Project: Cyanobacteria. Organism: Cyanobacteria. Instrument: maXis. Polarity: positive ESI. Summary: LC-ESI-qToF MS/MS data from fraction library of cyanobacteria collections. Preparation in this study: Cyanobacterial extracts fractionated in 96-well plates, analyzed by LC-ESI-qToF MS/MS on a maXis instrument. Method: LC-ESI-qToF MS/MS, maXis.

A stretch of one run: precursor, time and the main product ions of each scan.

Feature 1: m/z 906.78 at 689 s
{"peak_mz": [226.95,634.88,566.89,702.86,362.93,158.96,498.90,770.85,838.84,430.92,294.94,184.97,771.86,461.05],
 "intensity": [100,29,25,24,24,20,20,15,13,11,10,9,9,9]}

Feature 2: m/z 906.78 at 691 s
{"peak_mz": [226.95,362.93,158.96,634.87,430.92,770.86,566.89,498.91,431.91,702.87,772.86,227.96,523.60,363.93],
 "intensity": [100,71,34,26,25,23,23,18,16,16,15,14,13,11]}

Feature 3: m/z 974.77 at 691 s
{"peak_mz": [226.95,362.93,838.84,430.92,702.87,158.96,466.53,498.90,294.94,243.95,566.89,906.82,770.86,857.81],
 "intensity": [100,34,33,18,17,14,12,12,11,11,11,10,10,10]}

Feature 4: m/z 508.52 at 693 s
{"peak_mz": [508.55,284.29,256.26,371.16,506.56,508.33,257.26,508.64,158.96,505.42,439.14,204.08,439.09,505.32],
 "intensity": [100,3,2,2,2,2,2,1,1,1,1,1,1,1]}

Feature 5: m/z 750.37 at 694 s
{"peak_mz": [709.38,710.38,711.38,226.95,712.38,693.34,328.56,746.84,713.39,494.56,695.35,113.14],
 "intensity": [100,46,43,14,13,8,7,6,6,5,5,4]}

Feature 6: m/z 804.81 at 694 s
{"peak_mz": [226.95,362.92,498.91,146.12,430.92,158.96,635.88,294.94,634.89,473.85,431.92,522.61,293.99,604.79],
 "intensity": [100,47,34,16,16,14,13,12,11,11,11,11,11,11]}

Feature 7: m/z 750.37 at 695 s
{"peak_mz": [709.38,710.39,711.38,712.38,226.95,713.39,158.96,746.85,694.35,693.35,750.49,696.34,494.57,631.44],
 "intensity": [100,60,38,32,30,13,12,11,10,9,8,8,7,7]}

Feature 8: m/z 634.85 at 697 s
{"peak_mz": [430.91,226.95,158.96,362.93,498.90,294.94,634.73,632.45,431.92,631.53,631.58,458.31,484.56,352.90],
 "intensity": [100,88,87,87,33,28,13,13,13,12,11,11,11,11]}

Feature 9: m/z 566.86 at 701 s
{"peak_mz": [226.95,362.93,430.91,158.96,294.94,363.93,520.57,566.61,90.98,204.15,265.10,295.94,203.07,227.95],
 "intensity": [100,87,41,37,22,11,9,9,9,8,8,8,7,7]}

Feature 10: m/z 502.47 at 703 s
{"peak_mz": [502.50,226.95,320.87,500.52,227.96,502.30,432.91,184.89,294.94,422.94,182.90,238.06,502.26,122.09],
 "intensity": [100,9,8,7,6,5,5,4,4,4,4,4,3,3]}

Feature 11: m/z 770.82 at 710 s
{"peak_mz": [226.95,430.91,158.96,498.90,362.93,634.87,702.87,566.89,228.96,770.86,523.87,363.93,767.50,605.15],
 "intensity": [100,74,68,67,47,31,23,22,14,12,12,11,11,10]}

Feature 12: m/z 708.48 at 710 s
{"peak_mz": [663.45,495.27,708.51,496.26,551.32,552.34,607.40,226.95,664.46,439.20,371.17,362.94,608.39,706.47],
 "intensity": [100,79,53,45,38,24,21,21,20,20,16,15,13,12]}

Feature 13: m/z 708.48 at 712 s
{"peak_mz": [495.26,663.45,551.33,708.51,496.27,664.46,439.20,552.33,665.47,440.20,607.39,226.95,704.45,441.21],
 "intensity": [100,83,78,69,51,30,27,25,19,14,14,10,9,8]}

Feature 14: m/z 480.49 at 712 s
{"peak_mz": [480.51,256.26,254.28,228.23,284.29,113.76,286.29,105.35,242.92,478.54,130.12,147.94,452.55,464.51],
 "intensity": [100,11,4,4,4,4,3,3,3,3,3,3,3,3]}

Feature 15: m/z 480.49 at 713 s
{"peak_mz": [480.51,256.26,224.13,228.24,84.91,132.22,463.51,369.65,403.29,158.99,340.35,242.29,226.95,257.27],
 "intensity": [100,20,6,6,5,5,5,5,5,5,4,4,4,4]}

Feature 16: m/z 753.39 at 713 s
{"peak_mz": [685.43,686.44,711.38,710.38,687.44,226.95,709.38,753.42,712.39,430.92,294.94,688.46,751.49,694.37],
 "intensity": [100,30,26,25,21,21,20,10,9,8,7,6,6,6]}

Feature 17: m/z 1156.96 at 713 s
{"peak_mz": [494.57,495.57,496.56,1157.01,226.95,362.93,430.91,1076.79,498.91,685.44,500.96,421.25,369.25,752.83],
 "intensity": [100,39,13,12,11,9,8,8,7,7,6,6,5,5]}

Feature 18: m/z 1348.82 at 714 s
{"peak_mz": [685.43,686.44,226.95,687.44,1348.89,498.91,362.93,566.90,702.87,1018.29,1178.80,1322.84,467.45,1283.75],
 "intensity": [100,36,15,14,13,9,9,8,8,7,7,6,6,6]}

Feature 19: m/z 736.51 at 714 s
{"peak_mz": [226.95,430.91,362.93,736.53,158.96,566.88,634.85,123.46,241.62,702.87,697.32,650.40,469.91,607.39],
 "intensity": [100,74,30,30,26,23,17,11,11,11,10,10,10,10]}

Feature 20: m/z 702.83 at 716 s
{"peak_mz": [430.91,226.95,362.93,498.90,566.89,158.96,663.45,431.92,495.26,698.98,294.94,634.88,699.98,699.49],
 "intensity": [100,61,33,28,26,21,19,13,12,11,10,9,7,7]}

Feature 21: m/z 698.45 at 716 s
{"peak_mz": [226.95,430.91,698.48,362.93,566.89,158.96,498.90,49.01,634.88,368.90,551.29,632.59,129.28,226.90],
 "intensity": [100,63,42,39,28,13,13,9,8,7,7,7,7,7]}

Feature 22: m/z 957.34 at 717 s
{"peak_mz": [226.95,294.94,158.96,685.44,362.92,430.90,466.52,494.56,480.50,293.14,512.72,293.17,447.92,566.91],
 "intensity": [100,37,35,25,23,23,15,15,15,14,13,13,13,13]}

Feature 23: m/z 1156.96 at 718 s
{"peak_mz": [494.57,495.57,362.93,226.95,1157.00,498.90,243.93,494.06,488.88,1026.68,158.97,807.54,97.37,496.57],
 "intensity": [100,46,16,13,12,11,9,8,8,8,8,7,7,7]}

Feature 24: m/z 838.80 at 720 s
{"peak_mz": [226.95,566.89,430.91,702.86,770.85,362.93,634.88,498.90,838.83,703.86,685.42,294.94,158.96,178.17],
 "intensity": [100,69,50,40,27,23,20,12,9,8,8,7,6,5]}

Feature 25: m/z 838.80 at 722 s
{"peak_mz": [226.95,702.86,430.91,566.89,362.93,498.89,158.96,634.88,838.54,770.86,227.95,703.85,704.86,349.18],
 "intensity": [100,32,30,25,20,13,12,11,10,7,6,6,6,6]}

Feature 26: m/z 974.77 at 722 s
{"peak_mz": [226.95,362.93,430.91,702.86,838.83,494.56,158.96,566.88,52.69,634.87,156.99,466.53,565.81,974.80],
 "intensity": [100,41,41,28,24,15,15,14,10,9,8,8,8,8]}

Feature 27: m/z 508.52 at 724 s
{"peak_mz": [508.57,256.26,226.95,371.16,506.52,479.46,252.88,166.08,108.07,506.57,285.29,451.77,257.25,459.21],
 "intensity": [100,21,13,12,11,10,10,10,9,8,8,8,8,8]}

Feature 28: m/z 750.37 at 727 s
{"peak_mz": [709.38,711.38,710.38,747.85,226.95,750.51,158.96,362.93,713.40,513.36,693.34,686.43,430.91,406.81],
 "intensity": [100,31,24,22,21,14,12,11,9,9,9,8,8,8]}

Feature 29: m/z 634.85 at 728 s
{"peak_mz": [226.95,362.93,430.91,498.90,158.96,566.88,294.94,431.92,634.87,363.93,634.48],
 "intensity": [100,53,52,14,14,8,8,6,6,4,4]}

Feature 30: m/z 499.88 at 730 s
{"peak_mz": [226.95,158.96,496.57,362.93,497.57,228.96,499.50,495.57,430.92,136.96,363.95,154.45,226.25,237.50],
 "intensity": [100,31,27,22,8,7,7,6,5,4,4,4,4,4]}

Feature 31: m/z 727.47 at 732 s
{"peak_mz": [685.43,686.44,687.44],
 "intensity": [100,43,14]}

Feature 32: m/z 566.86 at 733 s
{"peak_mz": [226.95,362.93,430.91,158.96,159.96,294.94,97.64,466.54,129.15,106.80,232.92,506.81,566.57,295.09],
 "intensity": [100,96,81,33,15,11,11,10,9,9,9,9,9,8]}

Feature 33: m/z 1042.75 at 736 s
{"peak_mz": [226.95,770.85,906.83,430.91,362.93,702.87,566.88,838.84,974.82,158.97,634.87,907.85,975.81,908.83],
 "intensity": [100,61,56,42,38,36,28,27,27,23,21,17,13,13]}

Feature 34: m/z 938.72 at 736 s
{"peak_mz": [226.95,362.93,634.87,430.92,566.89,702.87,158.96,498.89,277.17,770.85,165.88,802.80,404.92,159.98],
 "intensity": [100,32,21,18,17,15,14,14,14,13,12,11,10,10]}

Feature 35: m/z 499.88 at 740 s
{"peak_mz": [226.95,496.57,158.96,362.93,497.58,294.94,496.82,363.94,430.92,466.82,459.42,58.11,226.91,259.07],
 "intensity": [100,27,18,15,8,7,7,6,5,5,5,5,4,4]}

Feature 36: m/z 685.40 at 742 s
{"peak_mz": [685.44,226.95,158.96,683.43,252.93,321.25,242.93,447.91,651.48,216.93,629.23,596.65,283.27,480.90],
 "intensity": [100,8,6,4,3,3,3,3,3,3,3,3,3,3]}

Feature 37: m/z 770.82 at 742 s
{"peak_mz": [226.95,430.92,498.90,566.89,158.96,362.93,634.88,122.77,702.87,363.93,770.58,266.99,362.44,48.77],
 "intensity": [100,44,30,28,22,21,11,9,8,8,6,6,5,5]}

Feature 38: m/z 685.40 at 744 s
{"peak_mz": [685.44,226.96,682.95,364.29,227.96,447.93,496.27,230.94,243.17,604.11,682.68,343.14,346.80,59.80],
 "intensity": [100,7,4,4,3,3,3,3,3,3,3,3,3,3]}

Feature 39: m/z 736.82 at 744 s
{"peak_mz": [226.95,430.92,362.93,566.89,498.90,158.96,634.87,736.48,733.53,363.93,431.92,702.86,227.95,736.55],
 "intensity": [100,45,39,28,27,17,17,14,12,12,12,11,11,10]}

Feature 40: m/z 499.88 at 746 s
{"peak_mz": [226.95,496.57,158.96,362.93,430.92,191.36,497.72,415.26,496.64,227.95,388.86,71.69,275.16,488.87],
 "intensity": [100,47,36,22,7,6,5,5,5,5,5,5,5,5]}

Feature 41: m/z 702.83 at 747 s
{"peak_mz": [430.91,226.95,362.93,158.96,566.89,498.90,634.88,431.92,294.94,568.90,698.99,702.87,669.46,363.93],
 "intensity": [100,59,31,24,24,20,10,10,8,6,6,6,4,4]}

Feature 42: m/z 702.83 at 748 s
{"peak_mz": [430.92,226.95,362.93,566.89,498.90,158.97,431.92,634.87,294.94,702.87,363.93,698.98,432.92,567.89],
 "intensity": [100,66,47,31,29,24,16,10,10,6,6,5,5,5]}
